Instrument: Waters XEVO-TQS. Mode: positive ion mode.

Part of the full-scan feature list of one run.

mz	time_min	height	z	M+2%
462.608	4.67	1.7e7	-	-
532.778	4.67	1.6e7	-	-
534.058	4.67	1.5e7	-	-
533.994	4.67	1.3e7	-	-
533.930	4.67	1.2e7	-	-
462.672	4.67	1.2e7	-	-
534.122	4.67	1.1e7	-	-
532.713	4.67	9.5e6	-	-
534.186	4.67	8.9e6	-	-
499.422	4.67	8.7e6	-	-
534.442	4.67	7.3e6	-	-
576.120	4.67	5.6e6	-	-
353.123	4.67	4.6e6	-	-
353.379	4.67	4.4e6	-	-
280.706	4.67	4.3e6	-	-
353.187	4.67	4.3e6	-	-
617.542	4.67	4.1e6	-	-
617.734	4.67	3.9e6	-	-
353.059	4.67	3.9e6	-	-
227.495	4.67	3.7e6	-	-
326.807	4.71	3.4e6	-	-
530.985	4.74	9.4e6	-	-
531.241	4.74	9.2e6	-	-
194.261	4.74	8.2e6	-	-
531.369	4.74	8.0e6	-	-
531.049	4.74	7.6e6	-	-
194.197	4.74	7.5e6	-	-
193.941	4.74	6.1e6	-	-
177.739	4.74	5.4e6	-	-
295.433	4.74	4.8e6	-	-
531.113	4.78	8.9e6	-	-
531.177	4.78	8.6e6	-	-
531.305	4.78	7.8e6	-	-
530.793	4.78	7.6e6	-	-
193.876	4.78	7.4e6	-	-
531.433	4.78	7.3e6	-	-
531.753	4.78	7.3e6	-	-
531.561	4.78	7.2e6	-	-
531.497	4.78	7.1e6	-	-
530.857	4.78	7.0e6	-	-
530.921	4.78	6.7e6	-	-
194.069	4.78	6.7e6	-	-
705.121	4.78	4.9e6	-	-
768.820	4.78	4.0e6	-	-
123.051	4.78	3.7e6	-	-
194.901	4.78	3.7e6	-	-
650.960	4.81	5.2e6	-	-
73.931	4.81	4.6e6	-	-
161.090	4.81	4.5e6	-	-
496.156	4.84	3.0e7	-	-
496.092	4.84	2.7e7	-	-
496.284	4.84	2.7e7	-	-
495.964	4.84	2.6e7	-	-
496.220	4.84	2.5e7	-	-
496.348	4.84	2.5e7	-	-
496.028	4.84	2.4e7	-	-
496.412	4.84	2.4e7	-	-
495.836	4.84	2.2e7	-	-
495.900	4.84	2.2e7	-	-
496.669	4.84	2.0e7	-	-
496.477	4.84	1.8e7	-	-
496.541	4.84	1.8e7	-	-
495.708	4.84	1.7e7	-	-
496.605	4.84	1.6e7	-	-
495.772	4.84	1.5e7	-	-
496.733	4.84	1.5e7	-	-
496.797	4.84	1.5e7	-	-
496.861	4.84	1.3e7	-	-
496.925	4.84	1.2e7	-	-
496.989	4.84	1.1e7	-	-
769.012	4.84	5.5e6	-	-
769.204	4.84	5.4e6	-	-
144.248	4.84	4.8e6	-	-
292.615	4.84	4.8e6	-	-
294.664	4.84	4.3e6	-	-
311.120	4.84	4.1e6	-	-
704.929	4.88	9.2e6	-	-
236.651	4.88	5.4e6	-	-
311.248	4.88	4.8e6	-	-
310.928	4.88	4.6e6	-	-
177.675	4.88	4.5e6	-	-
237.292	4.88	4.4e6	-	-
281.090	4.88	4.1e6	-	-
238.124	4.91	8.3e6	-	-
651.216	4.91	6.1e6	-	-
227.303	4.91	5.1e6	-	-
237.356	4.91	4.7e6	-	-
325.143	4.91	4.4e6	-	-
236.716	4.91	4.2e6	-	-
222.180	4.91	4.1e6	-	-
651.152	4.91	4.1e6	-	-
228.647	4.91	4.0e6	-	-
221.924	4.91	3.7e6	-	-
651.088	4.95	7.3e6	-	-
651.024	4.95	5.6e6	-	-
236.780	4.95	5.2e6	-	-
324.887	4.95	4.8e6	-	-
237.228	4.95	4.7e6	-	-
237.164	4.95	4.5e6	-	-
238.188	4.98	8.1e6	-	-
228.263	4.98	7.6e6	-	-
228.007	4.98	6.9e6	-	-
227.815	4.98	6.7e6	-	-
228.071	4.98	6.6e6	-	-
322.838	4.98	5.3e6	-	-
99.676	5.01	5.5e6	-	-
147.770	5.01	5.1e6	-	-
323.030	5.01	5.0e6	-	-
292.936	5.05	6.8e6	-	-
235.243	5.05	4.1e6	-	-
480.855	5.08	1.3e8	-	-
463.760	5.08	1.1e8	-	-
463.824	5.08	9.8e7	-	-
463.696	5.08	9.7e7	-	-
463.888	5.08	8.9e7	-	-
463.952	5.08	8.2e7	-	-
464.145	5.08	7.9e7	-	-
464.080	5.08	7.8e7	-	-
464.337	5.08	7.7e7	-	-
464.016	5.08	7.6e7	-	-
464.209	5.08	7.4e7	-	-
464.273	5.08	7.3e7	-	-
481.495	5.08	7.1e7	-	-
464.401	5.08	7.0e7	-	-
464.465	5.08	6.3e7	-	-
464.529	5.08	6.0e7	-	-
464.657	5.08	4.4e7	-	-
464.785	5.08	3.2e7	-	-
464.849	5.08	2.7e7	-	-
465.233	5.08	1.6e7	-	-
337.052	5.08	1.0e7	-	-
337.180	5.08	1.0e7	-	-
617.222	5.08	1.0e7	-	-
617.542	5.08	7.0e6	-	-
758.513	5.08	6.9e6	-	-
617.862	5.08	5.4e6	-	-
293.384	5.08	5.2e6	-	-
615.493	5.08	5.1e6	-	-
532.970	5.11	1.3e8	-	-
616.325	5.11	2.5e7	-	-
616.069	5.11	2.5e7	-	-
616.197	5.11	2.3e7	-	-
616.133	5.11	2.3e7	-	-
616.261	5.11	2.2e7	-	-
616.390	5.11	2.1e7	-	-
616.517	5.11	1.9e7	-	-
616.710	5.11	1.8e7	-	-
615.685	5.11	1.7e7	-	-
615.621	5.11	1.7e7	-	-
617.094	5.11	1.2e7	-	-
617.414	5.11	1.0e7	-	-
617.158	5.11	1.0e7	-	-
617.286	5.11	9.9e6	-	-
336.988	5.11	9.2e6	-	-
758.449	5.11	8.8e6	-	-
336.924	5.11	8.6e6	-	-
617.350	5.11	8.3e6	-	-
758.384	5.11	7.7e6	-	-
758.257	5.11	6.7e6	-	-
758.321	5.11	6.2e6	-	-
761.073	5.11	6.0e6	-	-
758.128	5.11	5.2e6	-	-
760.881	5.15	7.1e6	-	-
758.769	5.15	6.9e6	-	-
617.478	5.15	6.1e6	-	-
759.153	5.15	5.8e6	-	-
177.803	5.15	5.8e6	-	-
237.100	5.15	4.8e6	-	-
181.197	5.18	8.4e7	-	-
181.261	5.18	8.2e7	-	-
181.133	5.18	8.1e7	-	-
181.005	5.18	7.9e7	-	-
181.069	5.18	7.6e7	-	-
180.941	5.18	7.2e7	-	-
181.325	5.18	7.2e7	-	-
180.813	5.18	6.9e7	-	-
180.749	5.18	6.6e7	-	-
182.158	5.18	1.4e7	-	-
182.094	5.18	1.3e7	-	-
181.774	5.18	1.2e7	-	-
182.030	5.18	1.1e7	-	-
182.222	5.18	1.1e7	-	-
182.350	5.18	1.1e7	-	-
181.902	5.18	9.7e6	-	-
759.281	5.18	5.3e6	-	-
292.680	5.18	5.0e6	-	-
552.304	5.22	2.2e7	-	-
552.432	5.22	2.2e7	-	-
552.176	5.22	1.9e7	-	-
552.368	5.22	1.8e7	-	-
552.048	5.22	1.7e7	-	-
552.496	5.22	1.6e7	-	-
551.984	5.22	1.5e7	-	-
552.240	5.22	1.5e7	-	-
760.049	5.22	1.2e7	-	-
760.433	5.22	1.1e7	-	-
552.752	5.22	1.1e7	-	-
836.487	5.22	1.0e7	-	-
760.689	5.22	1.0e7	-	-
837.447	5.22	8.5e6	-	-
